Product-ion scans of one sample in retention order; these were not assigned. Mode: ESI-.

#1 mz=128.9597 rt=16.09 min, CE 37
(53.1727,62); (63.6987,65); (69.8860,69); (72.5389,77); (72.5423,100); (81.6254,65); (96.1516,74); (121.7327,65)

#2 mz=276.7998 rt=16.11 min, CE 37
(126.9054,100); (276.8001,94)

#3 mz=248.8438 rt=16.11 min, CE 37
(98.9493,100); (112.9861,8); (126.9053,12); (248.8438,15)

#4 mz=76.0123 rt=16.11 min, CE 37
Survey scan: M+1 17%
(53.4291,12); (54.8120,12); (76.0125,100)

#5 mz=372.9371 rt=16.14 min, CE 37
(55.5226,2); (72.3965,3); (85.9513,2); (126.9053,100)

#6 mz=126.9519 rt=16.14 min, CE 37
(126.9053,100); (127.0488,1)

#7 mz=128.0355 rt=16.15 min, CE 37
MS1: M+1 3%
(55.0726,8); (71.5042,37); (85.8762,8); (89.1858,8); (128.0355,100)

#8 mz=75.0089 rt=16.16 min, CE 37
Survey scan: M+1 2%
(72.9933,7); (75.0089,100)

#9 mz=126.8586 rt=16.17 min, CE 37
(126.9053,100)

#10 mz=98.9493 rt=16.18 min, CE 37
(82.9544,4); (98.9493,100)

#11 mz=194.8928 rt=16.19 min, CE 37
(71.3656,2); (126.9052,100); (194.8923,4)

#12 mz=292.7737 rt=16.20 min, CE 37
(60.8653,2); (72.8039,3); (126.9054,100); (133.2545,2); (197.6055,2); (232.2542,2); (292.7740,27)

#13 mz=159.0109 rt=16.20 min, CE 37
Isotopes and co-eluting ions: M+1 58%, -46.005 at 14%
(75.0093,15); (101.0057,55); (102.0626,17); (142.8239,15); (159.0111,100)

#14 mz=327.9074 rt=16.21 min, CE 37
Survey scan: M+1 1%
(126.9054,100)

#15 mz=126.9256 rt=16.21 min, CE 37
(126.9053,100); (127.0497,1)

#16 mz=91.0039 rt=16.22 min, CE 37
(58.3402,52); (72.2664,100)

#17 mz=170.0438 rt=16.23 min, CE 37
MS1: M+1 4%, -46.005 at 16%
(55.1055,4); (76.0942,4); (78.8462,4); (82.0226,4); (90.4454,5); (91.6843,5); (102.0563,100); (110.3797,4);
(125.7634,5)

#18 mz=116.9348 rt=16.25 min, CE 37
(73.0299,36); (91.0242,7); (116.9349,100)

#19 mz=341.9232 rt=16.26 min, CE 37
(55.8032,5); (60.3692,6); (66.6430,6); (111.4435,5); (119.9400,5); (126.9054,100); (130.3194,6); (159.5701,5);
(272.3613,6); (290.0527,6)

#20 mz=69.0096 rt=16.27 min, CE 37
(55.4387,72); (58.4518,79); (69.0096,100)

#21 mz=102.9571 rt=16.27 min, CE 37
(56.2974,4); (59.0138,100); (90.4365,4)

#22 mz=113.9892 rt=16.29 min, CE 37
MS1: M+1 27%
(65.6132,94); (75.7755,95); (88.7225,100)

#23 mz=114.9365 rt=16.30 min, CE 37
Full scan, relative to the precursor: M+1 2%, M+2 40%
(64.6784,3); (66.0839,2); (69.1917,3); (70.2691,3); (72.3930,3); (72.3965,4); (78.8258,3); (114.9366,100)

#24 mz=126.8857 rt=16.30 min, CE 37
(126.9053,100); (127.0484,1)

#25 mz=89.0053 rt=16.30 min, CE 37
(56.2924,94); (73.0598,100); (73.9848,89); (76.5190,95); (77.7782,97); (83.5221,95)

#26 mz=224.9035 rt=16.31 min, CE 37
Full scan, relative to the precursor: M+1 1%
(71.6510,5); (126.9054,100)

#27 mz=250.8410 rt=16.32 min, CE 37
(72.3985,3); (100.9463,100); (126.9053,15); (141.5030,2); (250.8412,14)

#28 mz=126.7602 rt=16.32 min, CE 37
(126.7557,1); (126.9053,100); (127.0496,1)

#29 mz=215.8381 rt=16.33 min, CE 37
(61.8881,2); (124.9733,2); (126.9053,50); (215.8382,100)

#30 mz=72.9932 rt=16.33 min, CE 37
(72.5955,65); (72.9932,100)

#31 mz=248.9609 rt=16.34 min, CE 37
(98.9493,100); (112.9860,14); (126.9055,11)

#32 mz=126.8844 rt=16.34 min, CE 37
(126.9052,100); (127.0497,1)

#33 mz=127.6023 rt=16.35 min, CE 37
(59.9700,100); (73.4487,91); (92.4109,89); (101.6367,97); (108.3335,88); (112.4168,94)

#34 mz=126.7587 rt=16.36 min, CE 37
(126.9053,100); (127.0496,1)

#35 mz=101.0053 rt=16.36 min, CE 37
(84.9513,100)

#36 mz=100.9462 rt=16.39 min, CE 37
(84.9513,4); (100.9462,100)

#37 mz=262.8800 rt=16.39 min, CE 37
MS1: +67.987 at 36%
(81.1636,10); (126.9056,100); (161.6207,10); (167.6971,10); (172.0771,8); (194.8928,13)

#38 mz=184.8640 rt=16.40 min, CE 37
(68.5007,4); (71.2337,23); (76.3531,3); (81.1683,4); (126.9053,100); (139.4812,4); (184.8638,43)

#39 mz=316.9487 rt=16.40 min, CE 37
(72.1399,15); (72.8470,7); (88.5449,7); (105.4563,7); (112.9857,100); (116.6727,9); (126.9057,54); (140.7207,8);
(210.5310,9); (211.3650,7)

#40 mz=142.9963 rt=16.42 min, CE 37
(51.6002,8); (57.5678,6); (59.8113,6); (75.0089,100); (95.3123,8); (125.9622,6); (136.3335,6)

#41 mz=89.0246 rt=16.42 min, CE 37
(57.9680,41); (61.5819,47); (75.2489,42); (89.0249,100)

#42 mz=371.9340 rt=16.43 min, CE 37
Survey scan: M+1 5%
(126.9053,100)

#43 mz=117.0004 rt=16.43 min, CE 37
(73.0296,100)

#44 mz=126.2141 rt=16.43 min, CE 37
(53.5995,21); (68.8706,25); (78.4050,26); (86.0708,23); (102.8834,28); (126.2137,100)

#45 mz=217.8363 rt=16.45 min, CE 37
(111.8611,4); (126.9055,45); (133.0730,3); (217.8365,100)

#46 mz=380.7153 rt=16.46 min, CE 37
(126.9054,100); (380.7153,11)

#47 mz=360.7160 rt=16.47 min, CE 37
(115.1182,7); (126.9054,72); (169.0251,8); (360.7163,100)

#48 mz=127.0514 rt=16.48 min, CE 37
(126.9053,100)

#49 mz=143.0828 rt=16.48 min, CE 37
(54.7926,9); (75.0087,100); (119.9696,11)

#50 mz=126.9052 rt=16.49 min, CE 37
(126.9054,100)

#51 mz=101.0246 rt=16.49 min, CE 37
(84.9513,100)

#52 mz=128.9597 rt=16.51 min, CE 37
(51.2041,76); (72.4138,100); (101.1270,62); (104.6350,68)

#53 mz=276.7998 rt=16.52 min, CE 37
(126.9053,100); (276.7999,81)

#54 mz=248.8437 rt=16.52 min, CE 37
(98.9493,100); (112.9859,13); (126.9054,10); (248.8439,18)

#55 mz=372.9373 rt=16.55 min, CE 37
(72.3952,5); (126.9052,100); (233.8340,4)

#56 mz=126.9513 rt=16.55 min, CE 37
(126.9053,100); (127.0515,1)

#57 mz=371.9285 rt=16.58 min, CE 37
(126.9054,100)

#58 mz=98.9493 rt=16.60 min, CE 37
(82.9544,5); (98.9492,100)

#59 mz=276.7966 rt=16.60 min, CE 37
(126.9052,100); (276.8000,83)

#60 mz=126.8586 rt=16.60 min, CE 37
(126.9053,100)

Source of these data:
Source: Mus musculus
Acquired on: Thermo Q Exactive Plus Orbitrap
Preparation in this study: Hepatocytes extracted on dry ice with 80:20 methanol:water, dried, reconstituted in acetonitrile:methanol:water; mixed mode HILICpak VT50 2D column, Q Exactive Plus, negative ESI, full MS 65-975 m/z.
Material: primary hepatocytes
Genotype: GLS2 knockout
Time: 60 min after glutamine
Treatment: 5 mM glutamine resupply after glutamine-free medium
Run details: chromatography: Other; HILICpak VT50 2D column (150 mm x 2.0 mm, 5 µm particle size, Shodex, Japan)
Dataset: GLS2KO vs WT mouse hepatocytes
